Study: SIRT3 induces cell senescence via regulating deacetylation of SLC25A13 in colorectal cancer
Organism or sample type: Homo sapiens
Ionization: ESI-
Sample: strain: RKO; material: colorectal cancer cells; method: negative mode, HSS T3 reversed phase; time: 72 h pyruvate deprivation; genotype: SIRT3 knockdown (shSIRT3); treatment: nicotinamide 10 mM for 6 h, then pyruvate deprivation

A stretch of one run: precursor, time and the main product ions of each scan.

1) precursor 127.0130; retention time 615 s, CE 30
71.007 : 5
71.035 : 6
81.918 : 5
82.028 : 28
84.043 : 26
85.039 : 13
86.023 : 9
127.013 : 100

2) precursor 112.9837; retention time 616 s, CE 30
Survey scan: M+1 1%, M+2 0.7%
68.994 : 100
69.033 : 8
71.023 : 5
72.007 : 5
85.028 : 9
112.983 : 6

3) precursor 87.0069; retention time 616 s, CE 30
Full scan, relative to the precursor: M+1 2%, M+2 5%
54.964 : 2
59.012 : 4
87.007 : 100

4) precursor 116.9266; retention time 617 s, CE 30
59.012 : 1
69.037 : 1
72.007 : 1
73.028 : 14
74.023 : 1
90.008 : 1
99.007 : 1
99.924 : 15
100.924 : 1
116.927 : 100

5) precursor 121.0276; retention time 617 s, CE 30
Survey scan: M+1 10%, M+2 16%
66.033 : 1
67.028 : 1
79.028 : 1
93.033 : 1
94.028 : 15
108.020 : 1
121.028 : 100

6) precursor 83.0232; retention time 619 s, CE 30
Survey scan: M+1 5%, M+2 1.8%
66.957 : 3
83.023 : 100

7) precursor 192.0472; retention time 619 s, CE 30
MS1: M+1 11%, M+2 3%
71.990 : 5
74.005 : 100
90.932 : 8
102.947 : 8
103.947 : 5
145.860 : 5
147.939 : 3
163.871 : 3
192.048 : 4

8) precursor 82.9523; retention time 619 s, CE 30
56.000 : 1
66.957 : 5
69.034 : 1
82.952 : 100

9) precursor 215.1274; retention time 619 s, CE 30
61.987 : 10
122.892 : 67
125.871 : 5
153.127 : 28
157.861 : 4
168.885 : 15
186.896 : 100
197.117 : 37
198.120 : 4
215.127 : 97

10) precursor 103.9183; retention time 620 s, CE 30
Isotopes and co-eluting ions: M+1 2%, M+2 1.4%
59.012 : 2
68.932 : 2
72.991 : 7
75.007 : 5
87.924 : 3
103.918 : 100

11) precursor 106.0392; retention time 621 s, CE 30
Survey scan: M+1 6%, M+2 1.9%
64.005 : 2
64.018 : 12
65.013 : 24
65.997 : 3
87.924 : 3
106.039 : 100

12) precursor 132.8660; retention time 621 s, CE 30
65.013 : 3
65.997 : 1
91.028 : 1
92.024 : 5
106.039 : 2
107.024 : 3
107.034 : 16
115.002 : 2
115.919 : 3
132.866 : 100

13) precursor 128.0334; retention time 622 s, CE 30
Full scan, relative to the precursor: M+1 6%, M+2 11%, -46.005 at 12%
82.028 : 2
84.043 : 1
85.028 : 10
101.022 : 4
128.033 : 100

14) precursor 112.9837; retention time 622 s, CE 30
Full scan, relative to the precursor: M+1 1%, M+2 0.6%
68.994 : 100
69.033 : 10
71.023 : 6
72.007 : 5
85.028 : 12
86.023 : 3
112.984 : 6

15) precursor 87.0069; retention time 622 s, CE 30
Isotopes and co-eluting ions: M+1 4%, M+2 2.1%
59.012 : 4
70.764 : 2
87.007 : 100

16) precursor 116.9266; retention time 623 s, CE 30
73.028 : 13
74.023 : 1
90.008 : 1
99.007 : 1
99.924 : 17
100.924 : 1
116.927 : 100

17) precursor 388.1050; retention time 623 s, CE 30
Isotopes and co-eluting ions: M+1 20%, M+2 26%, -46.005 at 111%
224.164 : 4
296.094 : 9
298.110 : 100
299.113 : 12
342.099 : 29
343.103 : 4

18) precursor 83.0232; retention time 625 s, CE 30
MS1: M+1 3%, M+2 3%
66.958 : 5
68.000 : 1
83.023 : 100

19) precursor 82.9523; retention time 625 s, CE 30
56.000 : 1
66.957 : 4
68.000 : 1
82.952 : 100

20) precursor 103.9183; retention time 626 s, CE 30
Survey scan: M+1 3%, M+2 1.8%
59.012 : 2
72.991 : 7
75.007 : 5
85.928 : 1
87.923 : 3
103.918 : 100

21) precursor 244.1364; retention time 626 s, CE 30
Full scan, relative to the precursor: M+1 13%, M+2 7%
61.987 : 100
124.889 : 5
181.158 : 4
183.165 : 17
197.905 : 42
198.903 : 4
200.984 : 23
226.170 : 5
227.154 : 58
244.137 : 17

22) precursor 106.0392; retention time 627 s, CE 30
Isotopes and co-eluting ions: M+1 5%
64.005 : 2
64.018 : 11
65.013 : 22
65.997 : 3
79.028 : 1
87.923 : 3
89.924 : 1
106.039 : 100

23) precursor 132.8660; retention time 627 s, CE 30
65.013 : 2
68.963 : 1
71.012 : 1
91.028 : 1
92.024 : 3
107.024 : 2
107.034 : 12
115.002 : 1
115.919 : 2
132.866 : 100

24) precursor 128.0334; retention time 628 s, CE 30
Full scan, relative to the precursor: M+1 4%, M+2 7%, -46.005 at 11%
82.028 : 3
84.044 : 1
85.028 : 9
101.022 : 3
128.033 : 100

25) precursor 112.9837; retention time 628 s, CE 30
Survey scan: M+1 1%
68.994 : 100
69.033 : 9
71.023 : 3
72.007 : 3
85.028 : 9
112.984 : 6

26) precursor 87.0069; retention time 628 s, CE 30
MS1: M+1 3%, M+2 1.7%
60.007 : 2
68.892 : 2
87.007 : 100

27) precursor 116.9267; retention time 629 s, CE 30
73.028 : 12
74.023 : 1
99.007 : 1
99.924 : 15
100.924 : 2
116.927 : 100

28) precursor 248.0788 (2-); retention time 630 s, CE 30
61.987 : 3
68.777 : 2
99.924 : 3
179.025 : 11
180.033 : 16
184.000 : 22
184.503 : 7
191.008 : 2
200.499 : 2
248.079 : 100

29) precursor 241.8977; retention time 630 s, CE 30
61.987 : 10
103.918 : 83
110.023 : 12
149.911 : 75
167.922 : 10
181.158 : 42
195.904 : 35
213.915 : 100
224.164 : 10
225.148 : 68

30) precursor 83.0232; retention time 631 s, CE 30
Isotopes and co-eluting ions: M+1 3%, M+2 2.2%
66.957 : 3
68.238 : 2
83.023 : 100
